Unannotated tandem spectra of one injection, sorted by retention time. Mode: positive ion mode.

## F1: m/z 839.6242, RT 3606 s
117.091 100
133.086 9
149.023 42
157.122 28
175.133 58
184.073 37
191.143 14
225.043 8
227.200 50
233.174 21
299.062 12
300.063 9
301.059 13
357.068 9

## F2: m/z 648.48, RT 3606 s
135.117 57
149.133 12
157.123 24
175.133 55
177.164 16
227.200 13
233.175 22
259.242 85
260.245 11
261.258 18
363.289 59
364.291 11
391.284 100
392.287 21

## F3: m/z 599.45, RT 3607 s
137.133 10
149.023 12
157.122 16
175.133 36
233.175 13
313.274 55
314.276 10
325.273 22
327.289 100
328.293 27
563.504 35
564.507 17
565.518 39
566.521 14

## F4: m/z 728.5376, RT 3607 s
157.122 37
159.138 10
167.034 14
175.133 100
176.136 10
184.073 11
233.175 53
234.178 7
291.216 12
340.357 10
447.292 8
505.335 6
621.418 6
679.459 8

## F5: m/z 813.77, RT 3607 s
175.133 13
184.073 47
221.084 14
225.043 30
239.095 44
268.978 13
285.009 90
299.061 100
300.062 13
343.336 49
344.976 24
355.070 58
359.028 36
361.346 28

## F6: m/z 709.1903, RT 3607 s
149.023 13
157.122 36
159.138 9
175.133 100
176.136 11
184.073 8
227.200 63
228.204 12
233.174 45
234.178 6
251.185 6
291.217 9
309.225 7
707.579 11

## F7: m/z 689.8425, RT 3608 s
149.023 42
157.122 35
165.164 13
175.133 100
179.179 11
184.073 17
205.195 12
227.200 19
233.174 43
261.257 21
262.261 15
284.294 26
363.289 31
364.292 30

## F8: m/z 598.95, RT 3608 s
137.133 9
149.023 11
157.122 17
175.133 34
233.175 14
311.258 10
313.273 53
325.273 24
326.276 8
327.289 100
328.292 19
563.503 32
564.507 16
565.518 40

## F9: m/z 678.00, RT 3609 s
149.023 10
157.122 42
159.138 9
175.133 100
197.081 28
227.201 9
233.175 42
439.203 15
447.294 10
495.266 90
505.333 11
551.329 44
563.376 13
621.416 12

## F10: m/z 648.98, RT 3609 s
135.117 55
149.023 14
157.122 38
175.133 100
177.164 20
227.200 14
233.174 38
259.242 85
260.244 18
261.258 23
363.289 60
364.292 16
391.284 91
392.287 25

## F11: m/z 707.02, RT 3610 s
149.023 21
157.122 42
159.138 10
175.133 100
176.136 8
184.073 35
199.169 11
227.201 86
233.174 43
255.232 10
291.217 9
462.373 10
463.376 8
466.425 7

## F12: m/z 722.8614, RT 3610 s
157.122 45
159.138 12
175.133 100
176.137 9
184.073 35
199.169 10
227.200 15
233.175 46
291.218 8
309.227 8
367.270 8
474.415 43
486.416 30
495.265 17

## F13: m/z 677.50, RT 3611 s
149.024 15
157.122 39
159.138 9
175.133 100
176.136 9
177.164 7
197.081 31
233.174 47
251.185 6
291.215 7
309.226 8
505.334 8
563.376 9
621.417 8

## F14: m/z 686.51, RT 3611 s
149.023 35
151.148 19
165.164 22
175.133 24
177.164 24
179.180 19
191.180 14
205.195 31
259.242 25
261.258 67
262.261 13
363.289 100
364.292 27
651.536 14

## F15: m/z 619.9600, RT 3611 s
133.086 9
149.023 16
157.122 41
175.133 100
176.136 8
227.201 20
233.174 40
291.216 8
383.086 21
439.147 16
447.292 9
505.333 8
509.228 10
565.290 10

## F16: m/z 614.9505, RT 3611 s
175.133 100
227.201 21
233.175 45
313.273 25
325.273 17
327.289 49
328.292 18
339.289 11
445.275 19
501.334 11
577.519 14
578.523 20
579.534 27
580.540 10

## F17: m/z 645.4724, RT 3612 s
149.023 18
157.122 42
159.138 6
175.133 100
176.136 6
227.200 21
233.174 40
234.178 5
291.216 9
313.273 58
314.276 15
447.292 14
563.377 11
621.416 9

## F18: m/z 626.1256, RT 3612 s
149.023 100
150.027 10
157.122 37
159.138 10
167.034 12
175.133 86
176.136 9
227.200 70
233.175 34
283.263 5
291.216 8
313.274 20
327.288 10
355.069 8

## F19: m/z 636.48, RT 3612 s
149.023 25
157.122 41
159.138 11
171.101 6
173.117 5
175.133 100
176.136 11
215.165 5
227.200 7
233.175 45
234.179 7
291.214 8
309.227 7
367.268 7

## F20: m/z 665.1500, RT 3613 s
157.122 26
175.133 65
177.164 14
227.201 18
233.175 27
259.242 38
359.028 15
363.289 45
439.203 47
440.206 14
495.266 100
496.269 46
551.331 16
649.522 11

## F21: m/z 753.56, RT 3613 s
157.122 34
159.138 9
175.133 100
176.137 10
227.200 56
228.204 9
233.174 49
234.178 8
251.185 7
291.217 13
447.294 9
505.334 10
563.375 8
679.457 8

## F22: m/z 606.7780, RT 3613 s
133.086 12
149.023 13
157.122 40
159.138 10
173.117 7
175.133 100
176.136 7
233.175 35
265.962 6
290.284 13
291.216 10
292.299 8
309.227 7
367.268 6

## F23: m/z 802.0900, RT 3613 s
167.034 13
168.037 3
171.005 3
175.133 3
184.073 4
189.016 5
223.063 2
225.042 2
301.141 26
302.143 1
343.334 1
393.296 2
413.266 100
414.269 12

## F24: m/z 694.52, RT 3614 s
149.023 53
157.086 19
157.122 39
159.138 10
175.133 100
176.137 12
227.200 15
233.175 49
291.216 10
309.226 7
363.289 10
367.268 9
583.429 11
692.528 29

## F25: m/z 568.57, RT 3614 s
123.117 4
149.023 5
157.122 4
175.133 9
227.200 6
297.242 7
299.258 18
312.289 100
313.270 7
313.293 16
325.273 9
330.336 6
550.556 17
551.576 6

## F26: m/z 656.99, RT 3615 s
149.023 10
157.122 40
159.138 9
175.133 100
176.136 10
227.200 22
233.175 43
291.216 11
309.226 7
367.270 8
447.293 10
505.336 8
563.375 9
621.419 10

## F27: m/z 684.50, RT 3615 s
149.023 25
151.148 14
157.122 12
165.164 20
175.133 29
177.164 22
179.179 16
205.195 28
233.175 13
259.242 30
261.257 61
363.289 100
557.412 14
651.534 21

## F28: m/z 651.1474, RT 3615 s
135.117 17
149.023 15
157.122 36
159.138 11
175.133 100
176.136 10
227.200 12
233.174 40
259.242 16
261.258 19
363.289 18
391.283 17
405.300 11
649.519 21

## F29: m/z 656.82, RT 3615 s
149.023 10
157.122 40
159.138 9
175.133 100
176.136 10
227.200 17
233.174 45
234.178 6
251.184 7
291.216 9
309.227 7
367.269 7
563.378 7
621.418 9

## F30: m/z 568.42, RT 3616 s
149.023 6
157.122 5
175.133 9
227.200 5
233.175 4
297.242 4
299.258 13
312.289 100
313.298 18
325.273 5
326.306 4
330.336 6
550.556 17
551.570 7

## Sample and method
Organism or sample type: Theonella swinhoei
Mass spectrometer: Q Exactive
Sample: strain: yellow chemotype; material: whole sponge
Project: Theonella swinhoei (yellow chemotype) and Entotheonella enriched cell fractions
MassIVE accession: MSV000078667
